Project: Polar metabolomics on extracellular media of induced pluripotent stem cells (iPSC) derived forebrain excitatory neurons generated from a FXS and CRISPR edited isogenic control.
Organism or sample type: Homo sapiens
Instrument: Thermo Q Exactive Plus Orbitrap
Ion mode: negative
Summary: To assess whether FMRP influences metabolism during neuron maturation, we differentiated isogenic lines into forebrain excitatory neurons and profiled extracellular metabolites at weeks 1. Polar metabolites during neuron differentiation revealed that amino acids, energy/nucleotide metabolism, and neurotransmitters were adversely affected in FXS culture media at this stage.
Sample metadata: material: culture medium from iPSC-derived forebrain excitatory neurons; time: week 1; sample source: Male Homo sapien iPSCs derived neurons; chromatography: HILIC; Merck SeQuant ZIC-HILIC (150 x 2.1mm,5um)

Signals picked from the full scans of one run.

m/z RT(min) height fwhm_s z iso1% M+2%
197.058 9.07 3.5e4 7 - - -
219.089 9.07 3.5e4 13 - - -
197.083 9.07 3.5e4 23 - - -
278.116 9.07 3.3e4 9 - - -
122.071 9.07 3.2e4 10 - - -
153.030 9.09 4.5e4 46 - - -
109.003 9.09 3.3e4 10 - - -
94.003 9.14 1.0e5 20 - - -
137.046 9.14 4.8e4 20 - - -
115.014 9.14 4.4e4 19 - - -
188.093 9.16 4.7e4 23 - - -
162.030 9.16 4.5e4 36 - - -
210.019 9.16 3.6e4 32 - - -
234.035 9.16 3.6e4 23 - - -
117.045 9.16 3.3e4 32 - - -
194.905 9.19 7.0e4 42 - - -
182.047 9.19 5.3e4 38 - - -
218.068 9.19 3.8e4 16 - - -
194.042 9.19 3.8e4 16 - - -
232.083 9.19 6.2e4 20 - - -
316.065 9.19 5.2e4 11 - - -
74.992 9.21 1.6e5 51 - - -
228.932 9.21 5.3e4 24 - - -
274.105 9.21 3.5e4 12 - - -
90.932 9.23 4.4e4 57 - - -
149.054 9.23 3.8e4 31 - - -
79.029 9.23 3.7e4 17 - - -
170.082 9.23 3.3e4 19 - - -
87.007 9.26 2.0e5 44 - - -
190.017 9.26 1.1e5 23 - - -
180.957 9.26 6.1e4 26 - - -
98.035 9.26 5.4e4 31 - - -
104.024 9.26 5.3e4 20 - - -
94.040 9.26 4.8e4 19 - - -
143.035 9.26 4.6e4 20 - - -
232.925 9.26 3.8e4 39 - - -
115.029 9.26 3.8e4 13 - - -
187.098 9.26 3.3e4 16 - - -
187.073 9.26 3.2e4 12 - - -
117.018 9.28 1.4e5 16 - - -
296.038 9.28 9.7e4 16 1 5 -
222.915 9.28 4.9e4 17 - - -
148.961 9.28 4.6e4 22 - - -
174.954 9.28 4.0e4 20 - - -
227.105 9.28 3.6e4 9 - - -
162.959 9.31 1.0e5 29 - - -
156.942 9.31 9.0e4 29 - - -
173.957 9.31 4.6e4 29 - - -
122.966 9.31 3.6e4 32 - - -
154.946 9.33 1.9e5 28 - - -
134.071 9.33 8.5e4 33 - - -
172.070 9.33 4.5e4 19 - - -
140.965 9.33 4.4e4 26 - - -
167.057 9.33 4.4e4 58 - - -
196.935 9.33 4.0e4 22 - - -
220.084 9.33 3.9e4 6 - - -
119.043 9.33 3.9e4 10 - - -
158.126 9.33 3.5e4 86 - - -
164.065 9.33 3.4e4 7 - - -
240.871 9.36 4.1e4 35 - - -
91.039 9.36 3.3e4 7 - - -
503.163 9.36 3.2e4 19 - - -
101.023 9.40 2.4e5 17 - - -
71.012 9.40 8.7e4 9 - - -
392.132 9.41 1.4e5 12 - - -
90.970 9.43 2.8e5 35 - - -
260.999 9.43 4.3e4 9 - - -
172.070 9.43 3.7e4 10 - - -
237.871 9.43 3.5e4 26 - - -
278.013 9.45 1.2e5 9 1 10 -
370.087 9.45 8.9e4 10 1 17 -
535.153 9.46 6.1e4 9 1 28 -
85.028 9.48 2.8e5 9 - - -
82.028 9.48 2.3e5 6 - - -
112.984 9.48 3.9e4 22 - - -
406.903 9.48 3.5e4 10 1 13 11
192.066 9.48 3.4e4 19 - - -
215.068 9.48 3.2e4 12 - - -
239.017 9.50 2.8e5 12 1 6 -
321.094 9.50 1.2e5 10 1 16 -
215.017 9.50 9.6e4 38 - - -
247.031 9.50 7.1e4 10 - - -
349.039 9.50 3.8e4 33 - - -
212.057 9.50 3.4e4 9 - - -
117.020 9.53 8.2e4 10 - - -
120.011 9.53 4.9e4 13 - - -
455.042 9.53 4.6e4 12 - - -
143.035 9.53 4.4e4 7 - - -
165.040 9.53 3.5e4 19 - - -
408.970 9.53 3.3e4 9 - - -
134.046 9.55 3.1e5 9 - - -
193.025 9.55 2.7e5 10 - - -
71.013 9.55 2.6e5 9 - - -
74.023 9.55 2.4e5 9 - - -
145.013 9.55 9.8e4 30 - - -
170.046 9.55 5.6e4 6 - - -
176.046 9.55 4.9e4 7 - - -
172.051 9.55 4.2e4 6 - - -
174.041 9.55 3.7e4 10 - - -
115.029 9.55 3.7e4 7 - - -
